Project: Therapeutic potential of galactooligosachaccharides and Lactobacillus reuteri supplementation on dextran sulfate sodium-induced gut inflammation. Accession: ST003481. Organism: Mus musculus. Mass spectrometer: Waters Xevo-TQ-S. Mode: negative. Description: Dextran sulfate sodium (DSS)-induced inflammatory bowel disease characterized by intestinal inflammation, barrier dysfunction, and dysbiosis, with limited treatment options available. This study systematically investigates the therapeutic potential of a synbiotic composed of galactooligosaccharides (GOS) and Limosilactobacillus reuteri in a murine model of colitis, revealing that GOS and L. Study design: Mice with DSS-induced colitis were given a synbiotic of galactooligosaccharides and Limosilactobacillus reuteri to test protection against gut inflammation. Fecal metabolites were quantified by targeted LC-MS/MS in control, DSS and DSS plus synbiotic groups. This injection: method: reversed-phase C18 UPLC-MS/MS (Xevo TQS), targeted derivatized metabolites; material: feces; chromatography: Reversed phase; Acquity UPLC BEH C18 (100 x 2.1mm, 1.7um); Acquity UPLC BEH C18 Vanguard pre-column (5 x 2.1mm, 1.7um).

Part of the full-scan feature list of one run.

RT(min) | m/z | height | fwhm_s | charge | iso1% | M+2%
3.69 | 264.000 | 4.4e5 | 4 | - | - | -
3.73 | 355.100 | 4.6e5 | 6 | - | - | -
3.74 | 320.100 | 8.5e5 | 3 | - | - | -
3.75 | 313.900 | 1.3e6 | 3 | - | - | -
3.79 | 264.000 | 2.0e4 | 3 | - | - | -
3.80 | 268.000 | 2.8e4 | 4 | - | - | -
3.81 | 237.800 | 1.6e4 | 3 | - | - | -
3.82 | 284.010 | 3.4e6 | 3 | - | - | -
3.82 | 288.800 | 5.9e5 | 3 | - | - | -
3.83 | 283.800 | 7.4e6 | 4 | - | - | -
3.84 | 208.000 | 5.6e4 | 4 | - | - | -
3.85 | 265.000 | 2.7e5 | 6 | - | - | -
3.85 | 264.000 | 2.8e4 | 3 | - | - | -
3.91 | 208.000 | 4.2e4 | 3 | - | - | -
3.94 | 264.000 | 1.1e4 | 2 | - | - | -
4.01 | 264.000 | 2.7e4 | 4 | - | - | -
4.03 | 253.900 | 1.5e4 | 1 | - | - | -
4.04 | 265.000 | 1.7e6 | 3 | - | - | -
4.06 | 284.020 | 9.2e5 | 6 | - | - | -
4.06 | 283.800 | 6.7e4 | 5 | - | - | -
4.07 | 284.010 | 8.7e5 | 4 | - | - | -
4.08 | 208.000 | 2.7e4 | 2 | - | - | -
4.13 | 264.000 | 1.1e4 | 4 | - | - | -
4.15 | 260.000 | 1.4e6 | 5 | - | - | -
4.15 | 355.100 | 1.3e6 | 14 | - | - | -
4.18 | 253.900 | 9.9e4 | 3 | - | - | -
4.19 | 298.000 | 1.6e6 | 3 | - | - | -
4.19 | 268.000 | 4.0e6 | 3 | - | - | -
4.20 | 252.000 | 7.0e4 | 3 | - | - | -
4.21 | 265.000 | 1.2e7 | 3 | - | - | -
4.23 | 237.800 | 2.2e4 | 3 | - | - | -
4.25 | 283.800 | 6.5e3 | 2 | - | - | -
4.25 | 253.900 | 1.4e4 | 3 | - | - | -
4.28 | 298.000 | 2.3e5 | 4 | - | - | -
4.30 | 243.800 | 1.1e2 | 3 | - | - | -
4.31 | 208.000 | 3.1e7 | 5 | - | - | -
4.31 | 283.800 | 8.8e2 | 3 | - | - | -
4.35 | 260.000 | 2.9e4 | 2 | - | - | -
4.35 | 355.100 | 3.9e3 | 2 | - | - | -
4.36 | 268.000 | 1.0e4 | 1 | - | - | -
